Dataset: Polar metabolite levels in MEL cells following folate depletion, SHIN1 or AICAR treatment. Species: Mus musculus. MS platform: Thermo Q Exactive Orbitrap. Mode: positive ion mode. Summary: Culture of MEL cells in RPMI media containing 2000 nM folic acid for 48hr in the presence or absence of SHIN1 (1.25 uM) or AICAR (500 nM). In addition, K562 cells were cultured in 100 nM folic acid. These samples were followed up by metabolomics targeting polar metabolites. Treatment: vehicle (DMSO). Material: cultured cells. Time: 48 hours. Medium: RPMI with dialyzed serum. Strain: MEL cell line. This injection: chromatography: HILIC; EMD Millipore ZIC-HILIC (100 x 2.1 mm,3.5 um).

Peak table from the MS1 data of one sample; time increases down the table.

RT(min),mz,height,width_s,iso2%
11.13,210.061,6.4e5,18,-
11.13,322.077,5.9e5,16,-
11.13,358.041,5.0e5,18,-
11.13,226.067,4.8e5,9,-
11.13,200.041,4.6e5,18,-
11.13,376.051,4.2e5,17,-
11.13,295.051,3.9e5,14,15
11.13,367.036,3.7e5,14,7
11.13,174.992,3.3e5,20,-
11.13,81.999,2.8e5,14,-
11.13,257.045,2.5e5,14,-
11.13,171.040,2.4e5,34,-
11.13,551.954,2.3e5,18,-
11.15,348.071,9.2e5,20,-
11.15,545.950,2.2e5,9,-
11.16,422.037,1.8e6,14,4
11.16,288.072,1.3e6,20,-
11.16,351.067,1.3e6,16,-
11.16,547.000,8.9e5,13,12
11.16,707.000,8.1e5,11,-
11.16,759.977,4.6e5,23,-
11.16,619.948,4.1e5,21,-
11.16,567.971,3.5e5,18,-
11.16,176.038,3.3e5,14,-
11.16,507.964,3.0e5,11,-
11.16,150.040,3.0e5,23,-
11.16,137.059,2.5e5,20,-
11.20,191.067,9.2e5,18,-
11.20,589.045,2.2e5,20,-
11.24,481.124,5.4e5,25,-
11.24,160.024,3.5e5,14,-
11.24,620.199,3.2e5,11,-
11.24,319.114,2.7e5,17,-
11.24,369.101,2.7e5,10,-
11.24,398.069,2.4e5,10,-
11.26,333.094,6.5e5,13,-
11.26,257.077,5.0e5,20,-
11.28,527.130,1.3e6,13,-
11.28,207.062,1.0e6,14,-
11.28,247.094,8.9e5,41,-
11.28,620.073,4.1e5,25,-
11.28,116.034,3.9e5,14,-
11.28,226.047,3.8e5,11,-
11.28,240.143,3.2e5,152,-
11.28,134.045,3.0e5,32,-
11.30,305.062,3.9e5,13,-
11.32,509.119,1.4e6,13,2
11.32,744.084,1.1e6,14,-
11.32,441.068,5.2e5,38,-
11.32,303.048,4.4e5,16,-
11.32,172.061,3.0e5,23,-
11.33,305.098,6.6e5,16,-
11.33,443.068,3.0e5,27,-
11.33,289.114,2.5e5,11,-
11.33,528.134,2.5e5,13,-
11.35,372.545,1.2e6,11,-
11.35,261.037,5.9e5,10,-
11.35,283.019,3.0e5,11,-
11.35,333.058,3.0e5,9,-
11.35,278.064,2.1e5,9,-
11.37,396.107,3.1e5,14,-
11.39,177.087,1.2e6,25,-
11.39,362.120,8.6e5,13,24
11.39,144.066,6.7e5,25,-
11.39,431.103,6.6e5,13,5
11.39,330.093,5.6e5,11,-
11.39,225.016,3.2e5,11,-
11.39,127.039,3.0e5,14,-
11.41,434.106,2.6e5,13,-
11.43,449.078,5.3e5,11,7
11.43,199.108,4.4e5,55,-
11.43,243.073,3.0e5,14,-
11.47,187.001,9.7e5,16,-
11.47,162.076,8.9e5,104,-
11.47,410.086,8.7e5,11,-
11.47,354.602,8.5e5,17,-
11.47,157.025,6.1e5,11,-
11.47,233.015,4.8e5,46,-
11.47,140.995,3.1e5,16,-
11.47,409.102,2.8e5,9,-
11.47,208.983,2.8e5,14,-
11.49,447.019,1.2e6,22,-
11.49,277.103,5.5e5,10,-
11.51,552.115,9.9e5,16,-
11.51,462.994,5.5e5,22,8
11.51,290.146,5.1e5,14,-
11.51,468.093,4.5e5,10,-
11.51,446.023,3.6e5,21,-
11.51,484.278,3.5e5,17,-
11.51,271.056,3.1e5,17,-
11.51,205.082,3.0e5,21,-
11.51,245.077,2.5e5,18,-
11.51,382.062,2.1e5,22,-
11.51,352.088,2.1e5,22,-
11.53,330.030,4.9e5,30,-
11.53,364.088,2.2e5,15,-
11.54,317.098,7.7e5,18,-
11.54,113.071,5.5e5,9,-
11.54,404.026,3.9e5,13,-
11.54,191.103,3.6e5,34,-
